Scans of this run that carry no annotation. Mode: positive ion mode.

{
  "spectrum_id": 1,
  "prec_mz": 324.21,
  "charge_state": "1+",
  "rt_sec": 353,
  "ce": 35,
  "mzs": [268.14, 269.14, 288.90, 306.99],
  "intensities": [448, 999, 69, 60]
}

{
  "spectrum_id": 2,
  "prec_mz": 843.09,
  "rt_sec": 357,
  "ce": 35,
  "mzs": [387.00, 735.87, 805.94, 814.80, 819.75, 824.23, 826.20],
  "intensities": [188, 529, 507, 294, 999, 440, 241]
}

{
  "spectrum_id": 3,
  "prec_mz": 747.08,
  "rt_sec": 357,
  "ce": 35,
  "mzs": [228.20, 575.83, 638.17, 687.87, 705.72, 706.48, 719.93, 726.69, 728.43, 738.17, 747.11],
  "intensities": [404, 204, 591, 999, 785, 102, 579, 668, 215, 493, 270]
}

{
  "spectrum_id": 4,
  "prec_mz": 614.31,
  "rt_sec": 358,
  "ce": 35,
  "mzs": [219.18, 269.93, 307.01, 308.05, 349.51, 371.11, 398.97, 415.12, 439.23, 454.88, 511.13, 524.39, 550.14, 567.96, 568.91, 573.13, 583.85, 595.49],
  "intensities": [259, 206, 519, 231, 403, 974, 231, 155, 108, 177, 418, 194, 64, 470, 328, 516, 512, 999]
}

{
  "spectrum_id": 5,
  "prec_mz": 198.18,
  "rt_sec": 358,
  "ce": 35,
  "mzs": [68.83, 80.90, 82.93, 85.94, 92.94, 94.91, 96.97, 100.00, 106.99, 110.91, 113.92, 121.01, 125.04, 128.07, 156.37, 157.01, 163.01, 179.99],
  "intensities": [617, 470, 740, 176, 245, 479, 999, 333, 580, 388, 229, 475, 235, 291, 229, 212, 156, 327]
}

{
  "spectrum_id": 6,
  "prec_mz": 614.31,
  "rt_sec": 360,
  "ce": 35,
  "mzs": [176.24, 177.15, 199.20, 221.18, 264.97, 281.47, 308.95, 320.34, 335.75, 521.35, 550.70, 554.02, 584.06, 588.82, 596.59, 597.43, 600.77, 614.62],
  "intensities": [122, 186, 62, 256, 179, 239, 242, 287, 164, 68, 72, 93, 100, 178, 999, 899, 296, 195]
}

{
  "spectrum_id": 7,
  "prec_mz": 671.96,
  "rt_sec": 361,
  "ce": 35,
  "mzs": [613.43, 618.91, 632.82, 648.46, 654.91, 663.56],
  "intensities": [256, 573, 999, 780, 151, 479]
}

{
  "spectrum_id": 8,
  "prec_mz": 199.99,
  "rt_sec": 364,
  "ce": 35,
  "mzs": [158.85, 182.08],
  "intensities": [999, 33]
}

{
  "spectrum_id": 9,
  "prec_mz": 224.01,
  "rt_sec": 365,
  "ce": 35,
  "mzs": [182.83, 200.88, 203.17, 206.06, 207.17, 208.01],
  "intensities": [999, 58, 31, 100, 108, 73]
}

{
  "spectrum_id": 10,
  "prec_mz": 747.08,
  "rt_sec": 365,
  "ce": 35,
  "mzs": [573.33, 632.56, 693.58, 726.65, 729.25],
  "intensities": [362, 413, 655, 999, 464]
}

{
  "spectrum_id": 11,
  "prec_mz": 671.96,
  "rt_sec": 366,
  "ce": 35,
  "mzs": [473.37, 552.92, 608.59, 613.63, 627.44, 635.78, 646.23, 648.25, 652.48],
  "intensities": [228, 742, 202, 999, 412, 735, 208, 191, 263]
}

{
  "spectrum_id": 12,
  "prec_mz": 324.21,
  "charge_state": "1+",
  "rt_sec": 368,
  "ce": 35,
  "mzs": [212.12, 268.16],
  "intensities": [31, 999]
}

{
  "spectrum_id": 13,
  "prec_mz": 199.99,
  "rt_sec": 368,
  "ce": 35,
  "mzs": [158.83],
  "intensities": [999]
}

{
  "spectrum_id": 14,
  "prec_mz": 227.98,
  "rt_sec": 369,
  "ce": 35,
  "mzs": [186.85, 210.02],
  "intensities": [999, 33]
}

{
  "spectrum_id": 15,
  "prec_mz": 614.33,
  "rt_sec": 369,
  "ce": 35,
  "mzs": [265.08, 306.15, 307.29, 333.77, 354.90, 377.26, 396.85, 415.66, 439.36, 455.43, 517.26, 533.62, 579.22, 595.51, 596.18, 597.71, 604.00, 610.09],
  "intensities": [525, 356, 999, 369, 289, 255, 190, 329, 502, 197, 291, 966, 175, 334, 178, 726, 384, 299]
}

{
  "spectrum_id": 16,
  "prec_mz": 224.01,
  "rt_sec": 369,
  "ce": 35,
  "mzs": [164.05, 175.82, 177.88, 182.91, 196.14, 200.93, 205.32, 205.96, 206.98, 208.13, 209.89],
  "intensities": [32, 31, 63, 999, 39, 107, 40, 122, 210, 155, 41]
}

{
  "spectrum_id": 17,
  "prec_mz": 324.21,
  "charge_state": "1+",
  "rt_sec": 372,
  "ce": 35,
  "mzs": [268.14],
  "intensities": [999]
}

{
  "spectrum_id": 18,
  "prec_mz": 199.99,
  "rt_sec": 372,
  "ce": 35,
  "mzs": [158.84],
  "intensities": [999]
}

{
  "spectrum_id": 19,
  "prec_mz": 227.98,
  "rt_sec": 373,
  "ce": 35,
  "mzs": [186.92],
  "intensities": [999]
}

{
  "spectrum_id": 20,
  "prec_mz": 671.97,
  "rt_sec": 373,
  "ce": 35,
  "mzs": [266.99, 271.44, 355.16, 356.32, 419.07, 423.71, 463.23, 516.19, 567.33, 602.75, 608.47, 630.58, 649.61, 650.46, 653.91, 654.87, 657.64, 671.61],
  "intensities": [154, 200, 312, 145, 517, 215, 193, 239, 319, 275, 232, 887, 302, 999, 198, 379, 251, 273]
}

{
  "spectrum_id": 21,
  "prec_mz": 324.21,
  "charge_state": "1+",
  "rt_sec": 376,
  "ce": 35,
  "mzs": [212.09, 268.15],
  "intensities": [30, 999]
}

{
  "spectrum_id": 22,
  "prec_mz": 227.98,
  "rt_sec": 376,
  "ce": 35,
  "mzs": [186.85],
  "intensities": [999]
}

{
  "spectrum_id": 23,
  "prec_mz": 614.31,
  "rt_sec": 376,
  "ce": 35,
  "mzs": [219.94, 236.96, 263.27, 279.10, 307.56, 323.27, 367.48, 434.41, 552.75, 568.33, 572.52, 582.16, 585.63, 586.87, 594.02, 595.15, 596.30, 597.38],
  "intensities": [133, 107, 166, 343, 999, 140, 166, 333, 217, 489, 287, 842, 327, 157, 330, 291, 422, 423]
}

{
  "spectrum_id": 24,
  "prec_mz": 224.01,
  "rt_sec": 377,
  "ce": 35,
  "mzs": [178.08, 182.86, 196.08, 205.99, 207.21, 208.13],
  "intensities": [30, 999, 83, 174, 164, 145]
}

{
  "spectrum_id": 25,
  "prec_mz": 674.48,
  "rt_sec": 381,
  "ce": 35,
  "mzs": [452.15, 628.60, 633.94, 646.18, 648.65, 657.46],
  "intensities": [492, 434, 999, 189, 616, 946]
}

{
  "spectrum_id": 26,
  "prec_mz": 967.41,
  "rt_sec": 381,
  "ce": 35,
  "mzs": [873.32, 948.79],
  "intensities": [999, 655]
}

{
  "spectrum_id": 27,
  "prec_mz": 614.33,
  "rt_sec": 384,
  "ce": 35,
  "mzs": [306.56, 307.59, 316.83, 335.59, 357.39, 415.09, 439.16, 453.60, 455.30, 465.72, 542.71, 544.43, 556.91, 570.52, 586.93, 593.27, 596.24, 596.94],
  "intensities": [214, 510, 399, 446, 253, 219, 203, 631, 244, 408, 128, 716, 714, 999, 462, 469, 436, 529]
}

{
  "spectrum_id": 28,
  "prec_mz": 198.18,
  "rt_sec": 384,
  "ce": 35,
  "mzs": [68.94, 78.86, 80.99, 82.90, 85.90, 92.87, 94.88, 96.96, 99.99, 106.94, 110.98, 114.03, 120.97, 128.07, 134.86, 156.87, 163.04, 180.05],
  "intensities": [349, 248, 369, 904, 187, 308, 406, 999, 272, 494, 370, 301, 570, 248, 171, 180, 178, 321]
}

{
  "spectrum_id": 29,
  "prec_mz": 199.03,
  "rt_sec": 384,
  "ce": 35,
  "mzs": [66.90, 68.94, 78.82, 80.94, 82.91, 85.88, 92.91, 94.94, 96.90, 106.94, 110.97, 114.03, 121.01, 127.98, 135.05, 158.00, 180.27, 181.12],
  "intensities": [266, 600, 237, 570, 918, 241, 450, 554, 990, 588, 690, 379, 639, 336, 240, 999, 236, 777]
}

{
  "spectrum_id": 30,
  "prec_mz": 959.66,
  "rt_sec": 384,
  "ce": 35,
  "mzs": [904.48, 951.68],
  "intensities": [838, 999]
}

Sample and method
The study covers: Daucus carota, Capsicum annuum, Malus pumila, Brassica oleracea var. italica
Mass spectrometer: LTQ-FT (Thermo Fisher Scientific)
Sample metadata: isolate: KDRI2022_SE62_KP011; tissue: peeled fruit; organism: Citrus sinensis
Project: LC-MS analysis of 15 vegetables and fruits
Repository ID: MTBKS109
